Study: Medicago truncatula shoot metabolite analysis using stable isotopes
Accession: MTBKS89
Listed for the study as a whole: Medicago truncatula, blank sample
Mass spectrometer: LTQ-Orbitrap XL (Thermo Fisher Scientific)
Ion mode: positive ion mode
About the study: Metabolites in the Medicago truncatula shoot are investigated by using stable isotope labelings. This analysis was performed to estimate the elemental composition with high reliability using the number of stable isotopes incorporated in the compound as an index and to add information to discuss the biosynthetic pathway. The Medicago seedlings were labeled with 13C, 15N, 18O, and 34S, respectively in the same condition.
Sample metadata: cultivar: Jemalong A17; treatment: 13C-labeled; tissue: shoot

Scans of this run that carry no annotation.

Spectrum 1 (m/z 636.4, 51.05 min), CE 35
574.5  34, 575.5  100, 576.5  79, 577.5  18, 604.5  4, 605.5  6, 606.5  3, 608.5  2, 609.5  2

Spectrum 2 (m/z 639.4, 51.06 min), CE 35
576.5  50, 577.5  100, 578.5  50, 579.5  5, 605.4  2, 606.5  5, 607.5  5, 608.4  2, 609.5  2, 610.5  2

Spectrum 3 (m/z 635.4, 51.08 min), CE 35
574.5  17, 575.5  100, 576.5  89, 577.5  21, 604.5  4, 605.5  6, 606.5  3, 608.5  2

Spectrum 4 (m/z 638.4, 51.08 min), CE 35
500.5  2, 575.6  62, 576.5  100, 577.4  62, 578.5  11, 604.6  2, 605.5  6, 606.5  5, 607.5  3, 608.6  2, 609.6  3

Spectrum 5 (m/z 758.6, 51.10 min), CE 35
465.2  36, 478.4  61, 496.3  100, 497.6  50, 502.0  30, 502.9  83, 520.1  43, 535.4  47, 587.7  27, 646.8  36, 660.6  42, 699.5  31, 740.6  78, 741.6  71

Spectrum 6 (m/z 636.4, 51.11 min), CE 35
575.5  40, 576.5  100, 577.5  61, 578.5  10, 605.5  5, 606.5  5, 607.5  2, 609.6  2

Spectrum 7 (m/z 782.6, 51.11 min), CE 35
485.4  10, 486.4  28, 487.5  15, 502.4  8, 544.6  25, 545.5  40, 546.6  17, 598.6  16, 599.6  5, 721.9  34, 722.5  100, 723.3  55, 763.5  7, 764.5  6

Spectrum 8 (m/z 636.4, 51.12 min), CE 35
574.5  20, 575.5  100, 576.5  90, 577.4  21, 604.6  5, 605.5  6, 606.5  4, 608.5  3, 609.5  2

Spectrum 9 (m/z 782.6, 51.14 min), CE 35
485.5  14, 486.5  32, 487.4  18, 502.6  11, 520.4  7, 544.4  14, 545.6  33, 546.4  9, 598.5  6, 599.5  7, 721.7  19, 722.4  100, 723.4  32, 764.3  6

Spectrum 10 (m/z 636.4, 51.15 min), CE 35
575.5  35, 576.5  100, 577.5  59, 578.5  10, 605.5  5, 606.5  5, 607.5  2, 609.5  2

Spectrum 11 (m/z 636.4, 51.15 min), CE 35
574.5  28, 575.5  100, 576.5  83, 577.5  19, 604.5  5, 605.4  6, 606.5  3, 608.6  3

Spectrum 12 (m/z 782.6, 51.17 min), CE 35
485.0  6, 486.3  32, 487.4  17, 502.6  15, 520.3  9, 544.6  12, 545.6  27, 546.4  5, 598.4  22, 599.5  15, 721.8  20, 722.5  100, 723.5  26, 763.7  5

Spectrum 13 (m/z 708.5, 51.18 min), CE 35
607.5  12, 663.4  100

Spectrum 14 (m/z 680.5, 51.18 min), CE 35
261.3  12, 350.2  17, 389.4  15, 409.5  24, 617.6  12, 619.5  21, 633.6  11, 634.4  30, 635.3  25, 643.8  16, 648.4  17, 661.6  58, 662.6  100, 663.6  27

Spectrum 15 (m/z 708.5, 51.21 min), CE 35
607.4  14, 663.4  100

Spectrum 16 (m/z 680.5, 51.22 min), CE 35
409.4  16, 410.8  13, 539.2  16, 551.4  14, 592.6  15, 599.4  23, 616.4  16, 617.5  18, 624.2  14, 635.4  23, 647.5  15, 661.5  38, 662.5  100, 663.4  82

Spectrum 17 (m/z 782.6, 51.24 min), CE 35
485.4  7, 486.4  29, 502.5  14, 520.5  11, 544.6  10, 545.4  16, 598.0  8, 598.7  10, 721.8  26, 722.5  100, 723.5  59, 763.9  10, 764.8  9, 765.7  8

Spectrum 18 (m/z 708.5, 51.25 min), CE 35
607.3  13, 663.4  100

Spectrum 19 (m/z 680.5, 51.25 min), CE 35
331.7  20, 350.4  34, 351.3  29, 408.7  38, 410.4  25, 616.7  24, 618.6  35, 619.5  41, 620.5  30, 635.1  66, 636.4  27, 661.5  100, 662.6  89, 663.5  95

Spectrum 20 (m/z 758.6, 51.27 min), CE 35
283.3  33, 484.8  32, 502.6  78, 599.5  100, 600.4  85, 617.1  26, 629.4  29, 639.3  36, 697.6  55, 711.4  30, 723.0  32, 727.4  25, 740.3  29, 741.1  36

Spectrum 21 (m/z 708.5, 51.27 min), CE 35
607.4  14, 663.4  100

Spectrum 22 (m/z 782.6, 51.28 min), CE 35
485.5  5, 487.4  5, 502.4  16, 520.4  8, 545.3  5, 576.7  4, 598.5  12, 599.6  4, 641.5  6, 721.4  10, 722.5  100, 723.5  43, 763.6  5, 764.5  6

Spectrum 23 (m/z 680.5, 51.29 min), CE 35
349.2  18, 350.3  18, 351.4  51, 367.8  17, 409.3  37, 410.4  26, 616.6  15, 617.5  28, 618.5  21, 633.7  20, 635.8  17, 661.5  50, 662.5  100, 663.5  59

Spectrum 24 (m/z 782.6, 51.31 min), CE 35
385.5  5, 487.5  5, 497.5  4, 502.5  14, 520.5  4, 598.4  13, 599.6  11, 641.6  5, 721.6  21, 722.4  100, 723.5  34, 753.7  4, 763.7  5, 764.6  13

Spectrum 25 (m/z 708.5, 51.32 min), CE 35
607.4  13, 663.4  100

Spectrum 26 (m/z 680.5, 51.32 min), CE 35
349.4  20, 350.5  29, 351.4  23, 409.4  42, 410.5  23, 619.6  14, 626.6  14, 633.6  20, 636.8  16, 647.7  15, 648.6  15, 661.4  95, 662.5  100, 663.5  44

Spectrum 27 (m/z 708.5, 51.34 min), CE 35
607.3  15, 663.4  100

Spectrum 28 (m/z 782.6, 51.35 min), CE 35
486.4  7, 502.4  12, 520.5  10, 543.0  5, 544.5  5, 545.5  4, 598.6  14, 599.6  4, 684.5  4, 721.3  6, 722.5  100, 723.5  36, 763.5  4, 764.5  9

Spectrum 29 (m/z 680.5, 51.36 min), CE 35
349.4  26, 350.4  32, 351.4  47, 407.3  29, 408.4  36, 409.4  54, 410.4  39, 617.1  20, 618.5  21, 620.6  24, 635.5  39, 661.6  88, 662.5  100, 663.5  61

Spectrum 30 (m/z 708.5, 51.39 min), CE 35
607.4  14, 663.3  100

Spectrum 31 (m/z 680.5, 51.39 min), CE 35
349.3  32, 350.3  65, 351.4  66, 408.3  72, 409.3  47, 410.4  44, 617.3  26, 619.7  47, 620.6  28, 634.3  48, 635.4  40, 661.5  77, 662.4  84, 663.4  100

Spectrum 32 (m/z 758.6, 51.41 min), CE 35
496.6  39, 503.4  19, 599.5  100, 600.6  31, 694.7  17, 697.4  15, 698.8  17, 710.6  16, 720.7  17, 722.2  15, 738.7  32, 739.5  36, 740.6  25, 741.5  23

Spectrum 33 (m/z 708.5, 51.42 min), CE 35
607.3  15, 663.4  100

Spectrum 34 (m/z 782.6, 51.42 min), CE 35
486.5  3, 502.4  19, 520.4  9, 543.5  5, 598.4  16, 599.6  10, 641.6  3, 689.9  3, 721.5  13, 722.5  100, 723.4  33, 736.0  3, 763.6  8, 764.6  6

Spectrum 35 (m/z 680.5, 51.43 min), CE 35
349.3  39, 350.3  42, 351.3  58, 407.2  22, 408.5  58, 409.5  40, 410.5  29, 617.3  27, 619.5  27, 620.5  26, 635.3  24, 661.6  100, 662.5  95, 663.5  55

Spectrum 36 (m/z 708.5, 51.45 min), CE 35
607.3  14, 663.3  100

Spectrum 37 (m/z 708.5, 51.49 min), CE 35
607.3  14, 663.3  100

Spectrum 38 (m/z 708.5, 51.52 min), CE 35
607.3  15, 663.4  100

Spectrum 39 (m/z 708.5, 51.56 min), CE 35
607.4  15, 663.3  100

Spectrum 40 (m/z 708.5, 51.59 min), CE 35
607.3  14, 663.4  100

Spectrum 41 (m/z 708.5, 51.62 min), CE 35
607.4  13, 663.3  100

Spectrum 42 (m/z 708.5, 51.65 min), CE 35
607.3  14, 663.3  100

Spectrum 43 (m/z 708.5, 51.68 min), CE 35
607.4  14, 663.4  100

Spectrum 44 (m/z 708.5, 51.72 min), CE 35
607.4  11, 663.3  100

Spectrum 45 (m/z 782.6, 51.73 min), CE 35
516.5  11, 517.5  13, 519.7  15, 520.6  29, 577.5  11, 598.2  12, 599.5  12, 641.4  12, 721.9  16, 722.5  34, 723.5  100, 736.5  16, 763.8  30, 764.7  26

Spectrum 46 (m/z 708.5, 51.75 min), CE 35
607.4  14, 663.3  100

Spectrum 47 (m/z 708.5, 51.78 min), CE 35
607.3  15, 663.3  100

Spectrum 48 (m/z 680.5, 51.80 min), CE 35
339.2  15, 396.1  17, 539.8  19, 549.7  20, 599.4  27, 605.5  23, 606.4  20, 617.4  61, 618.6  20, 634.5  65, 645.2  26, 661.5  61, 662.5  100, 663.2  86

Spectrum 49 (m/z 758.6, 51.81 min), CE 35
574.7  9, 588.3  8, 589.6  52, 590.6  100, 591.5  96, 592.5  70, 593.4  51, 594.7  16, 599.7  27, 600.6  7, 722.1  8, 739.5  17, 740.7  13, 741.7  11

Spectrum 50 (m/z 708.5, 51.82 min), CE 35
607.5  14, 663.3  100

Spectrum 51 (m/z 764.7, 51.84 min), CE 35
371.3  7, 389.5  2, 519.3  5, 537.5  3, 580.8  6, 598.6  16, 599.6  8, 600.6  10, 601.4  2, 619.5  100, 685.4  3, 703.6  2, 748.7  6

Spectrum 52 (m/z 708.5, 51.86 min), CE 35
607.3  13, 663.3  100

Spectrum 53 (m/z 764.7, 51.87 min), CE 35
371.3  8, 389.4  3, 519.3  3, 598.5  8, 599.6  7, 600.7  4, 601.5  2, 619.4  100, 721.3  2, 748.8  4

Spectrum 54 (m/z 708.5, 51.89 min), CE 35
607.3  15, 663.3  100

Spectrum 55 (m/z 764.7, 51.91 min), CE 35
371.3  6, 389.3  3, 519.2  2, 598.5  5, 599.5  4, 619.3  100, 748.8  2

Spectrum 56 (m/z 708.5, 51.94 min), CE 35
607.3  14, 663.4  100

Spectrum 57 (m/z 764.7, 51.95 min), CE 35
371.4  5, 389.4  4, 519.3  4, 537.2  4, 598.5  4, 599.6  4, 601.4  3, 619.4  100, 748.5  4

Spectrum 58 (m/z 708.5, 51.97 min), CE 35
607.4  14, 663.4  100

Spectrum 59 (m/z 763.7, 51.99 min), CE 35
335.3  25, 475.0  23, 506.9  18, 542.6  33, 543.4  28, 580.7  29, 597.5  50, 598.6  58, 599.6  40, 635.8  26, 705.3  19, 719.6  32, 747.7  100, 748.5  44

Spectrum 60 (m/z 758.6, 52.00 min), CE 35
502.6  12, 588.7  19, 589.6  52, 590.5  91, 591.5  100, 592.5  87, 593.5  40, 594.5  10, 599.5  29, 600.5  10, 697.4  12, 739.9  15, 740.9  23, 742.0  9

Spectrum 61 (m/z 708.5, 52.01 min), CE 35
607.4  13, 663.4  100

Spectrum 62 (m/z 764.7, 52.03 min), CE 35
472.5  5, 519.5  5, 541.5  7, 542.5  5, 543.5  6, 544.7  6, 598.5  17, 599.6  19, 600.9  9, 601.6  10, 619.4  100, 720.7  7, 730.7  6, 748.7  22

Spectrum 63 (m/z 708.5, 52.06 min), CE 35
607.4  14, 663.4  100

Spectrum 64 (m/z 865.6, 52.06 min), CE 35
348.4  9, 349.3  10, 539.4  18, 540.5  62, 541.5  96, 542.5  100, 543.5  59, 544.5  27, 571.5  12, 572.6  39, 573.5  61, 574.5  64, 575.4  32, 576.4  18

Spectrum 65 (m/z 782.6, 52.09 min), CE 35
502.5  17, 515.6  8, 516.4  8, 517.4  9, 597.8  10, 598.6  12, 599.6  11, 670.5  11, 721.6  12, 722.5  100, 723.6  58, 737.6  8, 763.5  11, 764.7  30

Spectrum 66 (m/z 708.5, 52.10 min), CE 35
607.3  14, 663.3  100

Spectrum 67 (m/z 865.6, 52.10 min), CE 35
539.6  22, 540.6  63, 541.5  99, 542.5  100, 543.5  63, 544.6  32, 571.5  17, 572.5  51, 573.5  88, 574.5  98, 575.5  58, 576.5  27, 805.7  12, 806.7  16

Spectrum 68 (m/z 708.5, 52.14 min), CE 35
607.3  15, 663.3  100

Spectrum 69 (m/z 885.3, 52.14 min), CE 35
263.2  23, 297.2  15, 349.3  41, 383.3  18, 469.3  36, 537.4  18, 583.3  18, 605.4  30, 623.3  38, 624.4  8, 771.4  100, 772.3  16, 839.4  20, 866.6  7

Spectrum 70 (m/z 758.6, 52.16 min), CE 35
588.7  25, 589.6  48, 590.6  79, 591.5  77, 592.6  86, 599.5  100, 600.5  28, 601.5  32, 697.5  28, 699.1  23, 712.8  23, 738.8  29, 739.8  55, 741.0  67

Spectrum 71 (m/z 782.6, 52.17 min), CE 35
269.2  10, 502.6  18, 517.5  12, 520.3  19, 598.1  15, 599.1  15, 641.8  15, 664.7  8, 670.7  13, 722.3  100, 723.4  79, 736.8  24, 763.6  22, 764.4  27

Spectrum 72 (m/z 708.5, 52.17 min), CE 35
607.3  14, 663.4  100

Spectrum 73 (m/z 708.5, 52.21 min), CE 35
607.3  14, 663.4  100

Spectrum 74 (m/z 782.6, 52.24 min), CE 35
350.7  7, 502.5  9, 520.4  19, 598.3  14, 599.5  20, 603.7  7, 641.5  7, 689.4  8, 722.3  100, 723.5  55, 736.5  10, 749.5  7, 763.7  7, 764.7  28

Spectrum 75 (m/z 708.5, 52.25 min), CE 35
607.3  15, 663.4  100

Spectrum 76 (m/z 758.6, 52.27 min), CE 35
281.2  32, 478.4  29, 502.7  34, 519.3  29, 571.5  29, 590.5  43, 592.6  31, 599.6  100, 600.6  56, 738.6  66, 739.6  74, 740.6  50, 741.2  47, 742.0  55

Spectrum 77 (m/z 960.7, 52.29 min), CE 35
525.4  24, 617.8  28, 647.4  39, 665.6  32, 681.4  50, 682.5  80, 683.6  26, 695.1  39, 778.9  27, 898.0  30, 899.9  35, 901.1  39, 914.8  28, 941.8  100

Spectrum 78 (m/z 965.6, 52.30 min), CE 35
405.4  3, 519.4  7, 525.5  3, 681.5  100, 682.4  4, 687.5  41, 688.5  2, 803.6  9

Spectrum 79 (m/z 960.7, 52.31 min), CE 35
619.3  69, 651.6  33, 652.7  32, 680.4  26, 681.7  72, 682.6  100, 771.6  30, 797.4  35, 798.3  34, 897.3  38, 899.7  38, 925.1  40, 941.9  31, 942.8  69

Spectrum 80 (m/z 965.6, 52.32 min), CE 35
405.2  2, 519.5  7, 525.4  3, 681.5  100, 682.4  4, 687.5  41, 803.6  7

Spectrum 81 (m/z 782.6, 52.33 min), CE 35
502.5  25, 584.1  11, 666.0  10, 694.5  11, 696.1  9, 719.0  14, 719.6  12, 721.2  15, 722.4  55, 723.4  100, 746.2  17, 747.2  10, 763.9  11, 764.6  21

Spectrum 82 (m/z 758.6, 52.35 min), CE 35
502.6  25, 571.6  22, 591.5  23, 599.5  100, 600.5  42, 601.6  22, 697.5  33, 711.4  26, 712.4  31, 722.8  26, 723.4  24, 739.6  51, 740.6  53, 741.4  46

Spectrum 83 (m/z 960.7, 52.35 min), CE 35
447.7  46, 584.4  48, 651.8  56, 681.5  61, 682.5  100, 691.9  61, 693.7  57, 808.6  44, 854.7  54, 886.7  45, 900.0  52, 924.7  56, 941.6  61, 942.7  95

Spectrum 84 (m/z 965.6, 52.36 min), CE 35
405.2  2, 519.4  7, 525.6  3, 681.5  100, 682.5  4, 687.5  40, 688.4  2, 803.6  9

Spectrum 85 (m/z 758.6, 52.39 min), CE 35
502.8  24, 537.0  17, 599.5  100, 600.6  30, 695.9  21, 697.5  22, 711.5  27, 712.7  23, 721.6  16, 723.4  26, 738.5  22, 739.4  44, 740.7  40, 741.9  36

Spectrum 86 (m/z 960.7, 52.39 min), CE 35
335.3  31, 601.3  80, 619.3  44, 661.7  29, 681.5  100, 682.7  30, 683.7  28, 695.7  32, 703.8  31, 792.9  31, 801.9  25, 844.4  53, 941.7  61, 942.6  29

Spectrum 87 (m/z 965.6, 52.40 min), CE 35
405.3  2, 519.4  7, 525.4  2, 681.4  100, 682.4  4, 687.4  40, 803.6  9

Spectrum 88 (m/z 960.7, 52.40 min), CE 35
533.6  45, 625.9  56, 649.9  39, 651.2  92, 681.4  72, 683.6  74, 694.5  49, 705.9  50, 802.0  38, 903.3  57, 929.1  56, 939.3  42, 943.0  76, 943.9  100

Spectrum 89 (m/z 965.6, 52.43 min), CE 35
405.4  2, 519.4  7, 525.5  3, 681.4  100, 682.4  4, 687.4  39, 803.6  8

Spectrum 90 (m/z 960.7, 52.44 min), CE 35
336.2  40, 517.2  60, 619.1  69, 651.6  57, 681.3  39, 682.3  37, 683.2  46, 717.7  38, 798.4  40, 848.8  36, 915.8  36, 929.3  61, 942.8  90, 943.7  100

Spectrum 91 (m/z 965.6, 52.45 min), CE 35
405.4  2, 519.4  5, 525.5  2, 681.5  100, 682.5  32, 687.5  38, 688.5  12, 803.6  7, 804.7  4
